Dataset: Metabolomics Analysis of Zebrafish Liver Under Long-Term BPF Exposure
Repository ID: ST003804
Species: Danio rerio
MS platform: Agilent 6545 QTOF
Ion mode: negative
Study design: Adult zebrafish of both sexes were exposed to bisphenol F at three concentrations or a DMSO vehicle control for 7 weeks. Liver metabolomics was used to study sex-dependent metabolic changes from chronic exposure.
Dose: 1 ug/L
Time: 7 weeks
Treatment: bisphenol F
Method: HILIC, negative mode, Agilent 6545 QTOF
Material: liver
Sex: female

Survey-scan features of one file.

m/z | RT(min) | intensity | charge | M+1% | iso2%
335.0 | 5.47 | 8.2e2 | - | - | -
145.0 | 5.47 | 6.8e2 | - | - | -
95.0 | 5.49 | 1.3e4 | - | - | -
327.1 | 5.49 | 1.7e3 | - | - | -
239.0 | 5.49 | 9.8e2 | - | - | -
116.9 | 5.50 | 1.0e3 | - | - | -
102.1 | 5.52 | 1.2e3 | - | - | -
303.1 | 5.52 | 9.4e2 | - | - | -
185.0 | 5.54 | 4.8e2 | - | - | -
167.0 | 5.55 | 1.3e4 | 1 | 3 | -
335.1 | 5.55 | 3.2e3 | 1 | 15 | -
168.0 | 5.55 | 6.8e2 | - | - | -
315.1 | 5.55 | 5.1e2 | - | - | -
395.1 | 5.59 | 2.6e3 | - | - | -
347.1 | 5.59 | 4.8e2 | - | - | -
371.1 | 5.60 | 5.6e2 | - | - | -
171.0 | 5.64 | 2.3e3 | - | - | -
188.0 | 5.64 | 4.8e2 | - | - | -
396.1 | 5.64 | 4.5e2 | - | - | -
203.1 | 5.65 | 3.5e5 | 1 | 5 | 1
415.1 | 5.65 | 1.6e4 | 1 | 14 | 3
391.1 | 5.65 | 1.0e4 | 1 | 13 | -
414.1 | 5.65 | 3.1e3 | - | - | -
113.0 | 5.65 | 1.7e3 | - | - | -
403.0 | 5.65 | 1.7e3 | 1 | 22 | -
487.1 | 5.65 | 1.7e3 | - | - | -
407.1 | 5.65 | 1.1e3 | - | - | -
83.0 | 5.65 | 6.8e2 | - | - | -
390.1 | 5.67 | 1.9e3 | - | - | -
185.0 | 5.67 | 6.6e2 | - | - | -
383.1 | 5.69 | 3.6e3 | 1 | 17 | 18
99.0 | 5.69 | 3.2e3 | - | - | -
307.0 | 5.69 | 6.6e2 | - | - | -
174.0 | 5.70 | 1.9e3 | - | - | -
104.0 | 5.73 | 5.4e3 | - | - | -
210.0 | 5.73 | 5.9e2 | - | - | -
175.0 | 5.77 | 7.4e2 | - | - | -
206.0 | 5.77 | 5.9e2 | - | - | -
245.0 | 5.78 | 1.0e4 | 1 | 6 | -
361.0 | 5.80 | 9.9e2 | - | - | -
